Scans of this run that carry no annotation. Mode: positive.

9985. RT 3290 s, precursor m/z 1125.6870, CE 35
peaks = [(1066.6377, 100), (1067.6576, 86), (1106.6335, 25), (1107.6567, 23), (1065.8293, 10), (995.5857, 9), (996.6182, 6), (1038.7888, 5), (1097.7593, 4), (1039.7666, 4)]

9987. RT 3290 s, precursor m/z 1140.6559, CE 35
peaks = [(1082.6300, 100), (1081.6582, 59), (1122.7445, 38), (1121.7297, 23), (1011.5614, 4)]

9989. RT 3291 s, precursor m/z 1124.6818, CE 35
peaks = [(1066.6365, 100), (1065.6943, 66), (1106.6509, 25), (1105.6959, 14), (995.6113, 7), (1038.6160, 5), (994.6838, 5), (1037.5872, 3)]

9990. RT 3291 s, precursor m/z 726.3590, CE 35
peaks = [(609.3036, 100), (613.3088, 44), (573.6232, 37), (707.4988, 29), (610.2161, 27), (419.3198, 23), (608.0824, 22), (368.4399, 21), (563.6804, 20), (553.6640, 16)]

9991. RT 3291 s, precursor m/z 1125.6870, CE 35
peaks = [(1066.5984, 100), (1067.6538, 56), (1106.6311, 22), (1107.6722, 14), (995.6460, 6), (1096.6440, 4), (996.5975, 3), (1038.7302, 3)]

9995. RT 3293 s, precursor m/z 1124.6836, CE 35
peaks = [(1065.6373, 100), (1066.6449, 79), (1105.7012, 26), (1106.7020, 17), (994.5984, 6), (995.6055, 5), (1096.7554, 4), (1095.5905, 3), (1038.7756, 3)]

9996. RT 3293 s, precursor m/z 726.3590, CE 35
peaks = [(609.2103, 100), (613.5975, 30), (708.5303, 21), (338.2903, 16), (614.5225, 14), (597.8659, 12), (612.2479, 11), (341.3051, 9), (524.9209, 8), (640.4420, 8)]

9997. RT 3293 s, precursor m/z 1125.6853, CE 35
peaks = [(1066.6825, 100), (1067.6409, 63), (1106.6613, 27), (1107.6632, 17), (1065.9417, 13), (995.6047, 8), (996.6553, 4), (1096.6913, 4), (1038.7416, 4)]

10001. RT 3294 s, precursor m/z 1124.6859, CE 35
peaks = [(1065.7029, 100), (1066.6321, 90), (1105.6528, 24), (1106.6683, 24), (994.5608, 7), (995.7345, 6), (1037.6560, 4), (1096.6753, 4), (1038.6614, 4), (1095.6403, 3)]

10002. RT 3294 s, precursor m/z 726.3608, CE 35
peaks = [(609.2112, 100), (707.5066, 76), (613.4473, 71), (545.6322, 41), (485.4362, 36), (469.4434, 28), (563.5311, 27), (679.3542, 27), (708.1679, 26), (596.4854, 23)]

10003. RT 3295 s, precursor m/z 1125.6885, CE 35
peaks = [(1066.7227, 100), (1067.6450, 60), (1106.6681, 27), (1066.0452, 19), (1107.6702, 17), (995.6815, 7), (1096.6132, 5), (996.6577, 4), (1038.6848, 3)]

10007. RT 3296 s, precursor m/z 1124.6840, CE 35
peaks = [(1065.6732, 100), (1066.6401, 79), (1105.6562, 23), (1106.6499, 19), (994.6195, 7), (995.6562, 5), (1095.6223, 3), (1037.6202, 3), (1038.5820, 3), (1096.7117, 3)]

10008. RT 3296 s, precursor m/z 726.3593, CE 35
peaks = [(609.2857, 100), (475.1736, 27), (707.5098, 26), (612.6002, 25), (485.5168, 19), (608.5746, 16), (597.6395, 15), (596.5028, 15), (613.5485, 14), (540.2614, 11)]

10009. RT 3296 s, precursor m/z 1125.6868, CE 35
peaks = [(1066.6039, 100), (1067.6434, 54), (1106.6554, 23), (1107.6689, 13), (995.6687, 7), (996.6472, 4), (1096.6139, 3)]

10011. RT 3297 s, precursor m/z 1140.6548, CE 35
peaks = [(1081.5908, 100), (1082.6353, 90), (1121.6250, 37), (1122.6301, 37), (1011.5686, 4), (1010.5859, 4), (1054.6130, 3)]

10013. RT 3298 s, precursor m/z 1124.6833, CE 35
peaks = [(1066.6310, 100), (1065.6686, 83), (1106.6193, 25), (1105.6564, 17), (995.6111, 7), (994.6270, 6), (1038.6157, 4), (1096.6000, 4), (1095.6375, 4)]

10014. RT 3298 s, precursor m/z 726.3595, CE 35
peaks = [(609.3352, 100), (707.5588, 25), (563.6227, 19), (471.3748, 18), (484.6514, 12), (613.1840, 11), (470.4107, 10), (708.7596, 8), (474.9777, 7), (614.4692, 7)]

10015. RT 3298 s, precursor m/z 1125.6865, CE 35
peaks = [(1066.6786, 100), (1067.6538, 92), (1106.6086, 23), (1107.6779, 22), (1065.9581, 15), (995.5952, 7), (996.5339, 5), (1096.6143, 3)]

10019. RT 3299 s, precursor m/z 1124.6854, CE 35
peaks = [(1066.6494, 100), (1065.6666, 60), (1106.6997, 24), (1105.6685, 13), (995.6222, 6), (994.6041, 5), (1038.7001, 4), (1096.7454, 4)]

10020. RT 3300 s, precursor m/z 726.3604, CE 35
peaks = [(609.3054, 100), (707.6739, 76), (613.5992, 41), (709.1085, 38), (485.4020, 31), (626.7768, 24), (614.8412, 22), (548.4328, 20), (708.4286, 19), (486.5312, 17)]

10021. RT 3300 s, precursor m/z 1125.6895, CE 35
peaks = [(1066.7081, 100), (1067.6584, 93), (1106.6749, 29), (1107.6765, 25), (1066.0797, 21), (995.6960, 8), (996.6091, 6), (1097.7014, 3), (1038.7955, 3), (1096.7760, 3)]

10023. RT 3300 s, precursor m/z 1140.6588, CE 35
peaks = [(1082.6267, 100), (1081.5961, 98), (1122.6267, 43), (1121.5984, 38), (1010.4664, 4), (1054.6454, 3), (1112.7256, 3), (1011.5219, 3)]

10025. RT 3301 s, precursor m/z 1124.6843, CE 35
peaks = [(1066.6467, 100), (1065.6870, 99), (1106.6777, 26), (1105.6974, 24), (994.6497, 9), (995.6998, 6), (1038.6229, 4), (1037.6638, 4), (1096.6929, 4), (1095.6924, 3)]

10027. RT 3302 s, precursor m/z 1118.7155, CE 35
peaks = [(1014.5050, 100)]

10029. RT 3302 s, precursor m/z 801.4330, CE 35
peaks = [(727.9310, 100), (736.4316, 96), (787.8109, 37), (679.9639, 31), (713.9337, 27), (538.7249, 17), (666.0019, 15), (722.5190, 14), (688.6498, 11), (657.3657, 11)]

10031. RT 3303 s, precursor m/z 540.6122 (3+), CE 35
peaks = [(496.8495, 100), (483.0605, 98), (813.6550, 46), (1176.5826, 37), (426.8809, 36), (522.7852, 30), (495.0512, 29), (472.5258, 28), (502.6872, 24), (395.8297, 23)]

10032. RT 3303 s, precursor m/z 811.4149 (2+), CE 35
peaks = [(736.6149, 100), (680.4824, 30), (679.8352, 25), (788.1350, 19), (737.4673, 17), (1164.5323, 16), (722.6267, 14), (666.1568, 12), (1165.5709, 12), (1065.4454, 8)]

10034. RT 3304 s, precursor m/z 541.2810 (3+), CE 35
peaks = [(736.7062, 100), (491.4763, 14), (737.4500, 11), (509.8286, 10), (525.7529, 5), (680.1999, 5), (497.6792, 3)]

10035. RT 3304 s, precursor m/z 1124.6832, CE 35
peaks = [(1065.6642, 100), (1066.6570, 86), (1106.6709, 22), (1105.7052, 22), (994.6624, 9), (995.6530, 6), (1038.6901, 4), (1096.6672, 3), (1095.6075, 3)]

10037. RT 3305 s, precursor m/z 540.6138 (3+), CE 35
peaks = [(736.4830, 100), (679.8495, 18), (491.3149, 14), (809.0550, 8), (475.0451, 6), (391.4720, 5), (497.6696, 5)]

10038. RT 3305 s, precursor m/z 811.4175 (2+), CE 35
peaks = [(737.0192, 100), (680.1381, 70), (736.3297, 51), (1164.5935, 20), (788.4702, 20), (666.1877, 19), (1165.5684, 17), (723.0561, 15), (680.9717, 14), (793.7628, 13)]

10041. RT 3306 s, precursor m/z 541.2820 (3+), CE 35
peaks = [(737.0487, 100), (736.2977, 29), (491.5416, 14), (509.7789, 14), (680.0959, 7), (525.6901, 7), (497.9836, 5)]

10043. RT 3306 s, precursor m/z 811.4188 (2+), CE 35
peaks = [(737.0200, 100), (680.1524, 60), (736.3631, 31), (788.2432, 18), (1165.6130, 16), (680.9435, 13), (1164.5941, 12), (722.8887, 11), (666.5203, 11), (793.4686, 9)]

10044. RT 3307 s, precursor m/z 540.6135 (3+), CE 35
peaks = [(736.2995, 100), (447.5627, 60), (679.7715, 60), (801.6257, 49), (522.3847, 41), (657.8958, 40), (695.3525, 33), (311.1602, 29), (444.8899, 24), (297.3272, 18)]

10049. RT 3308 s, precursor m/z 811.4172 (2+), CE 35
peaks = [(737.0121, 100), (680.1138, 67), (736.3212, 65), (1164.5928, 23), (788.2138, 22), (722.6700, 17), (666.1164, 14), (680.9992, 13), (1165.6302, 12), (1065.4543, 10)]

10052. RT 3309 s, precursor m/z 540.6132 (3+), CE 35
peaks = [(736.3743, 100), (440.3524, 63), (412.2573, 40), (467.4141, 28), (808.5838, 26), (738.8293, 15), (404.8699, 15), (522.1080, 14), (427.3943, 12), (229.9603, 5)]

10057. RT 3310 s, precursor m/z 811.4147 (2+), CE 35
peaks = [(736.7222, 100), (680.4666, 53), (737.4568, 33), (1165.6213, 18), (666.2057, 18), (788.3584, 16), (1164.6077, 14), (679.7614, 14), (722.7737, 12), (789.0060, 10)]

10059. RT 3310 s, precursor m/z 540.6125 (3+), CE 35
peaks = [(522.0748, 100), (523.1280, 75), (509.6737, 70), (482.2164, 64), (407.3960, 58), (489.8686, 45), (456.1215, 43), (214.1788, 37), (458.5293, 24), (467.8233, 23)]

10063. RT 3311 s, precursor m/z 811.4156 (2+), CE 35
peaks = [(736.9003, 100), (736.2925, 47), (680.4902, 46), (679.8362, 28), (788.1915, 27), (737.6501, 21), (666.1074, 20), (1164.4948, 19), (1165.6046, 17), (723.1092, 16)]

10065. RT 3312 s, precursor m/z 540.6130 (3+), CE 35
peaks = [(406.8328, 100), (495.8555, 96), (525.6105, 72), (521.3153, 57), (680.0244, 57), (475.8362, 48), (736.8572, 43), (510.0921, 25), (1193.4934, 21), (327.2339, 17)]

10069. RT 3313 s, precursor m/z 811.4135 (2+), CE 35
peaks = [(736.6186, 100), (680.0937, 48), (788.1749, 17), (1164.5469, 16), (737.5614, 13), (666.1233, 11), (1165.5769, 10), (722.5556, 10), (793.4670, 8), (680.8766, 7)]

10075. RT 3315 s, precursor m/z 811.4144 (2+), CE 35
peaks = [(737.2347, 100), (680.1844, 63), (736.5073, 52), (1165.6050, 23), (788.3234, 21), (666.2741, 20), (722.7294, 19), (680.9663, 17), (1164.4819, 15), (793.7007, 13)]

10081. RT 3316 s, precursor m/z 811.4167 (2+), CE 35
peaks = [(736.3785, 100), (737.0765, 93), (680.0688, 80), (788.1563, 37), (1164.5880, 27), (722.6848, 20), (1165.6356, 17), (681.0372, 14), (793.4183, 14), (666.4595, 13)]

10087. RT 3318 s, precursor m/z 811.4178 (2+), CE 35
peaks = [(737.0522, 100), (680.1714, 56), (736.2736, 44), (788.2652, 29), (1165.6094, 17), (1164.5864, 16), (722.6922, 14), (666.5166, 13), (680.9267, 13), (1222.5160, 9)]

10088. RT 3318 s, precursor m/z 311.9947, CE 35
peaks = [(283.9280, 100), (246.0728, 56), (269.9008, 54), (248.0404, 29), (203.9345, 18), (247.0925, 10), (206.0156, 8), (211.1545, 6), (210.1854, 5), (177.0049, 5)]

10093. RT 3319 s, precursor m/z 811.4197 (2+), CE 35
peaks = [(736.7390, 100), (680.2151, 45), (737.4846, 33), (1165.6271, 18), (788.2325, 18), (680.9825, 16), (1164.6060, 13), (666.0983, 10), (723.1064, 10), (789.1265, 9)]

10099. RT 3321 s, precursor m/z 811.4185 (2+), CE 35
peaks = [(736.3287, 100), (737.0721, 89), (679.8857, 48), (680.5425, 46), (1164.5238, 28), (722.6906, 20), (666.0788, 20), (787.8644, 18), (788.6099, 18), (1165.5784, 16)]

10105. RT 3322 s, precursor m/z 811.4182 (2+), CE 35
peaks = [(737.0049, 100), (736.2879, 73), (680.4787, 43), (679.8295, 29), (788.1419, 24), (1164.5317, 21), (722.6128, 17), (666.1828, 16), (1165.5659, 16), (794.1303, 11)]

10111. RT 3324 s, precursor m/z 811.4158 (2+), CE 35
peaks = [(736.9399, 100), (680.2823, 49), (788.6279, 18), (1165.6110, 13), (680.9827, 9), (722.8205, 9), (666.2409, 9), (1164.5580, 8), (728.0707, 8), (793.8457, 7)]

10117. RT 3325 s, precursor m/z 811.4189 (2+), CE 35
peaks = [(737.0053, 100), (736.3552, 83), (679.9120, 48), (680.5131, 40), (1164.5801, 25), (788.1337, 25), (722.6522, 21), (1165.5515, 19), (666.5889, 12), (1065.5502, 12)]

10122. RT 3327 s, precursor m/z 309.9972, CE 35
peaks = [(281.9843, 100), (267.8716, 55), (246.0510, 53), (244.0302, 27), (204.0810, 18), (245.2585, 9), (202.0533, 9), (177.0615, 7), (247.0135, 7), (208.1964, 5)]

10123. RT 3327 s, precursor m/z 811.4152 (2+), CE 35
peaks = [(736.4240, 100), (737.1523, 88), (680.1205, 65), (788.1747, 27), (1164.5806, 24), (722.7868, 21), (1165.5737, 18), (680.9172, 18), (666.1420, 15), (793.2757, 11)]

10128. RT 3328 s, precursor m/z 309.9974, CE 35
peaks = [(281.9836, 100), (246.0721, 55), (267.9154, 49), (244.0623, 28), (204.0584, 17), (202.0008, 8), (247.0321, 8), (209.1008, 6), (177.0622, 6), (208.0967, 5)]

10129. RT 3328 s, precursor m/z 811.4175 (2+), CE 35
peaks = [(737.0276, 100), (680.1174, 70), (736.3027, 64), (788.2178, 22), (722.7999, 20), (1165.5947, 19), (666.1279, 18), (1164.5724, 18), (680.9777, 14), (1065.4993, 9)]

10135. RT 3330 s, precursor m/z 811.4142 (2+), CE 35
peaks = [(736.7288, 100), (680.5114, 59), (737.5225, 36), (788.5768, 26), (1165.5490, 22), (679.8758, 18), (723.0502, 16), (666.2467, 13), (1164.5872, 12), (793.7393, 12)]

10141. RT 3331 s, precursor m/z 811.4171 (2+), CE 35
peaks = [(736.6916, 100), (680.5065, 42), (788.4589, 26), (737.5966, 19), (1165.6266, 17), (666.1790, 16), (679.8298, 14), (1164.4951, 12), (722.7636, 11), (793.5738, 9)]

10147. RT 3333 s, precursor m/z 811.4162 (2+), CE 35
peaks = [(736.9128, 100), (680.3025, 49), (788.4903, 22), (666.5137, 12), (1165.5964, 11), (681.0526, 10), (1164.5964, 9), (722.8267, 7), (1222.6394, 7), (1066.5476, 7)]

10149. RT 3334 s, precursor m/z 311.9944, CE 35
peaks = [(284.0488, 100), (246.0229, 67), (269.8969, 62), (248.0386, 27), (203.9880, 20), (247.0178, 12), (283.1977, 10), (206.1046, 9), (211.2004, 7), (177.0508, 5)]

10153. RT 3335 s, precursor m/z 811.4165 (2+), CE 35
peaks = [(736.6272, 100), (680.1093, 50), (788.1614, 23), (1164.5674, 14), (737.4958, 14), (722.6425, 14), (666.0768, 12), (1165.5945, 11), (793.1952, 10), (680.9426, 8)]

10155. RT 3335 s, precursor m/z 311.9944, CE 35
peaks = [(284.0521, 100), (269.9050, 63), (246.0867, 60), (248.0690, 30), (204.1060, 19), (247.0963, 18), (283.1646, 18), (206.0736, 11), (211.1786, 7), (245.2136, 7)]

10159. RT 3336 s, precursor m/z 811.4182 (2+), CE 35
peaks = [(736.6438, 100), (680.1371, 52), (788.1606, 16), (737.5085, 14), (1164.6073, 14), (722.7144, 12), (666.1337, 11), (1165.5780, 10), (793.5627, 9), (681.0746, 8)]

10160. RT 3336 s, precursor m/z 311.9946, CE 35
peaks = [(284.0257, 100), (246.1049, 55), (269.9492, 52), (248.0392, 31), (204.0522, 16), (283.0109, 12), (247.0715, 12), (206.1150, 7), (177.0714, 6), (245.1435, 5)]

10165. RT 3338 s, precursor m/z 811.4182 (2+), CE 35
peaks = [(737.0779, 100), (680.1834, 85), (736.4472, 70), (666.3292, 22), (1165.6006, 22), (788.3803, 22), (681.0577, 22), (1164.6216, 16), (722.7230, 12), (1222.6461, 10)]

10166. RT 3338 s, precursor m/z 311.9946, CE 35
peaks = [(284.0580, 100), (246.0668, 60), (270.0662, 53), (248.0373, 27), (204.1419, 19), (247.0644, 14), (283.2304, 12), (205.9637, 8), (177.0687, 6), (211.1597, 5)]

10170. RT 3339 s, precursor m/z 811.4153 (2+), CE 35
peaks = [(736.6693, 100), (680.1235, 40), (788.2386, 18), (737.5450, 16), (1164.5493, 12), (722.7126, 11), (1165.5676, 11), (680.9906, 9), (793.1424, 7), (1065.4480, 7)]

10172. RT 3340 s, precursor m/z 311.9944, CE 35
peaks = [(284.0493, 100), (246.0604, 59), (269.9772, 52), (248.0086, 28), (204.0409, 20), (247.0750, 17), (283.0703, 14), (206.0973, 8), (177.0085, 7), (269.1491, 6)]

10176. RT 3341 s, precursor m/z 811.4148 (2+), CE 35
peaks = [(736.6829, 100), (680.1434, 39), (737.5363, 16), (788.5714, 14), (1164.5620, 13), (1165.6021, 12), (681.0115, 11), (722.6374, 10), (787.9330, 9), (666.5546, 8)]

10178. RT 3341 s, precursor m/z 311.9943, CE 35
peaks = [(283.9406, 100), (246.0023, 55), (270.0193, 48), (248.1292, 31), (204.0611, 14), (247.1809, 11), (206.0573, 7), (210.0821, 5), (211.1130, 5), (177.1345, 4)]

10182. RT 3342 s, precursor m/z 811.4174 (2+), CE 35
peaks = [(736.6074, 100), (680.1218, 44), (737.4621, 19), (788.1951, 19), (1164.5287, 14), (722.7264, 12), (1165.5818, 10), (666.5676, 9), (680.9886, 8), (793.2006, 7)]

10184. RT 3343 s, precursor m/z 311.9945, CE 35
peaks = [(283.9919, 100), (269.9353, 57), (246.0726, 52), (248.1196, 29), (204.0469, 17), (206.0798, 12), (247.1151, 11), (211.1667, 6), (177.1518, 4), (209.1079, 4)]

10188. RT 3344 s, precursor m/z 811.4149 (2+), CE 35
peaks = [(736.6237, 100), (680.4875, 33), (679.8237, 22), (737.4788, 21), (1164.5806, 16), (666.0439, 14), (788.5092, 14), (1165.5601, 13), (722.6618, 11), (1065.5149, 8)]

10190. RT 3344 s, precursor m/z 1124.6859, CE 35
peaks = [(1066.6648, 100), (1065.6825, 78), (1106.6692, 23), (1105.7313, 16), (994.5383, 6), (995.6526, 6), (1038.7240, 4), (1096.7080, 4), (1037.6934, 3)]

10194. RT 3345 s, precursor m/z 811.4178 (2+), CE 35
peaks = [(736.3813, 100), (737.0288, 96), (680.0908, 83), (788.1541, 30), (1164.5884, 29), (722.6757, 23), (666.1246, 21), (1165.5695, 18), (793.6823, 15), (1065.5024, 13)]

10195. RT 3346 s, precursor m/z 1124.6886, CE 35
peaks = [(1065.6528, 100), (1066.6587, 88), (1106.6924, 23), (1105.6409, 23), (994.5862, 7), (995.6292, 6), (1037.7252, 4), (1095.6011, 3), (1038.7408, 3)]

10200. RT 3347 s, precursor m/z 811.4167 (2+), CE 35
peaks = [(736.6431, 100), (680.5191, 37), (679.7817, 23), (737.4391, 20), (788.1509, 19), (1164.5520, 14), (1165.5696, 12), (722.7296, 11), (666.1199, 11), (1065.4976, 8)]

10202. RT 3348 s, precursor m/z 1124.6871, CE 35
peaks = [(1065.7047, 100), (1066.6260, 99), (1106.7288, 24), (1105.6853, 23), (995.6788, 8), (994.5856, 7), (1038.6228, 4), (1037.6614, 4), (1096.7408, 3), (1095.6995, 3)]

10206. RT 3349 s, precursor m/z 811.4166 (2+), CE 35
peaks = [(737.0850, 100), (736.4452, 70), (680.4639, 40), (788.3045, 25), (679.8630, 23), (1165.6362, 21), (666.5128, 20), (1164.5973, 16), (722.7738, 15), (793.6008, 13)]

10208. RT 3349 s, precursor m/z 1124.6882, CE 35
peaks = [(1065.7125, 100), (1066.6154, 97), (1106.6372, 25), (1105.6892, 25), (994.5638, 8), (995.6504, 7), (1096.6199, 4), (1038.6880, 4), (1095.6154, 4), (1037.6796, 4)]

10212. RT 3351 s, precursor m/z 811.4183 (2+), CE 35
peaks = [(736.6053, 100), (680.1454, 51), (1164.5620, 15), (737.5342, 15), (788.5929, 13), (666.1563, 13), (722.6863, 12), (1165.5588, 10), (681.0115, 7), (793.1625, 6)]

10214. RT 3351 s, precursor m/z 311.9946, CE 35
peaks = [(283.9742, 100), (245.9961, 57), (270.0348, 50), (248.0854, 32), (203.9521, 23), (247.0700, 16), (283.0001, 12), (206.0530, 8), (211.0673, 7), (210.0743, 5)]

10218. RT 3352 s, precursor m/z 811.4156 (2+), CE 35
peaks = [(736.6169, 100), (680.1129, 48), (1164.5540, 18), (788.1161, 17), (737.4406, 15), (1165.5933, 11), (723.1988, 8), (1065.5250, 8), (665.9019, 7), (1221.5837, 7)]

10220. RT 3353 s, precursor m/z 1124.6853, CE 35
peaks = [(1065.6936, 100), (1066.6479, 84), (1105.6660, 23), (1106.6825, 21), (994.5674, 8), (995.6007, 6), (1037.7607, 4), (1095.6660, 3), (1038.7056, 3)]

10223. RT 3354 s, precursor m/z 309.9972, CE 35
peaks = [(282.0378, 100), (267.8954, 54), (246.0595, 47), (244.0604, 26), (204.1086, 13), (202.0767, 9), (245.2386, 7), (247.1139, 6), (176.9161, 5), (209.0893, 5)]

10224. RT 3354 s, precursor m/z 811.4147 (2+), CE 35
peaks = [(737.0319, 100), (680.0955, 56), (736.3654, 50), (788.1669, 22), (1165.6241, 16), (1164.5547, 15), (681.0525, 14), (722.7229, 14), (666.5783, 10), (665.9230, 9)]

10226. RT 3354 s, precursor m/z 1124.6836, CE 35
peaks = [(1065.7725, 100), (1066.6713, 71), (1105.7202, 22), (1106.6870, 19), (994.6573, 6), (995.6846, 5), (1095.6776, 4), (1037.7427, 3), (1096.7067, 3)]

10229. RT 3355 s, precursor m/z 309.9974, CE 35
peaks = [(281.9592, 100), (267.9550, 53), (246.1072, 52), (244.0560, 28), (204.0146, 16), (245.2808, 13), (202.0592, 10), (177.0304, 5), (209.0855, 5), (247.1991, 5)]

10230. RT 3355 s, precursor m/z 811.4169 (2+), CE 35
peaks = [(736.5960, 100), (680.1179, 48), (788.1198, 20), (737.4650, 18), (1164.5746, 16), (666.1263, 15), (722.6414, 15), (1165.5905, 10), (680.8890, 7), (793.1605, 7)]

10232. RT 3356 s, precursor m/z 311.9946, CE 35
peaks = [(284.0379, 100), (246.0441, 55), (269.8658, 50), (248.0493, 33), (204.0242, 18), (283.1644, 15), (247.0994, 14), (206.0819, 10), (245.2710, 6), (211.1758, 5)]

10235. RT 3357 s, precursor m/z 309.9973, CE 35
peaks = [(282.0175, 100), (246.0850, 61), (267.9373, 58), (244.0776, 32), (203.9355, 22), (281.3034, 13), (245.1180, 12), (247.1659, 12), (201.9760, 12), (209.1016, 8)]

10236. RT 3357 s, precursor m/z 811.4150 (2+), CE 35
peaks = [(736.8104, 100), (680.2135, 46), (737.5852, 29), (788.5530, 20), (1165.6172, 18), (681.0113, 15), (1164.5239, 11), (666.2324, 10), (722.8509, 9), (793.7924, 7)]

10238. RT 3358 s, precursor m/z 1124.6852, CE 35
peaks = [(1066.6477, 100), (1065.6902, 96), (1106.6456, 26), (1105.6726, 21), (995.6205, 8), (994.5620, 7), (1095.6831, 4), (1037.7100, 4), (1096.6353, 4), (1038.6465, 3)]

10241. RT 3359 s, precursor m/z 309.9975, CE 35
peaks = [(281.9830, 100), (246.0632, 61), (268.0582, 53), (244.0713, 27), (204.0732, 19), (202.0542, 10), (247.1688, 8), (209.1587, 6), (245.2317, 6), (208.1060, 5)]

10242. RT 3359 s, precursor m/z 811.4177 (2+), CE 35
peaks = [(736.7220, 100), (680.4823, 43), (788.2663, 21), (737.5425, 20), (679.7727, 17), (1165.5574, 14), (722.6971, 13), (666.1730, 12), (1164.5610, 12), (801.9136, 7)]

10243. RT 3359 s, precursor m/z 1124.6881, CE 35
peaks = [(1066.6184, 100), (1065.6320, 94), (1105.6755, 25), (1106.6517, 22), (994.5972, 8), (995.6094, 6), (1038.7772, 4), (1096.7155, 3), (1037.5947, 3)]

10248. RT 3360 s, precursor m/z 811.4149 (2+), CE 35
peaks = [(736.7381, 100), (680.2372, 47), (737.5068, 20), (722.8505, 17), (788.6655, 15), (1165.5720, 14), (666.2002, 12), (681.0996, 11), (1164.6082, 9), (1222.5825, 7)]

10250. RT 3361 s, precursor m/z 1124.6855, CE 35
peaks = [(1065.6965, 100), (1066.6489, 83), (1105.6821, 23), (1106.6638, 21), (994.6736, 7), (995.6379, 6), (1038.6722, 3), (1037.6316, 3), (1095.6649, 3), (1096.6809, 3)]

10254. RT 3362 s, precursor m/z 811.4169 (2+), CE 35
peaks = [(736.7208, 100), (680.1953, 49), (737.5015, 19), (788.1964, 18), (722.7244, 14), (1165.5718, 13), (666.0982, 12), (1164.6348, 11), (681.0734, 10), (794.0628, 9)]

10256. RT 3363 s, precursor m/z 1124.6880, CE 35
peaks = [(1066.6467, 100), (1065.6577, 96), (1106.6095, 25), (1105.6643, 21), (995.6726, 8), (994.6484, 5), (1037.7136, 5), (1096.7046, 4)]

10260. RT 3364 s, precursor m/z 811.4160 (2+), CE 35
peaks = [(737.0107, 100), (736.3191, 87), (680.0706, 81), (1164.5361, 26), (788.0798, 26), (1165.5867, 21), (666.1135, 20), (722.6965, 17), (680.9644, 13), (793.2346, 10)]

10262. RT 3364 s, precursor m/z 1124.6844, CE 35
peaks = [(1065.6953, 100), (1066.6278, 77), (1105.7467, 25), (1106.6799, 19), (994.6317, 8), (995.6675, 6), (1037.6455, 4), (1096.7737, 3), (1095.6898, 3), (1038.6465, 3)]

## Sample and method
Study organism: Brassica oleracea var. capitata
Mass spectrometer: LTQ-FT (Thermo Fisher Scientific)
Sample: tissue: leaf; organism: Brassica oleracea var. capitata; cultivar: YR Tenkuu
Title: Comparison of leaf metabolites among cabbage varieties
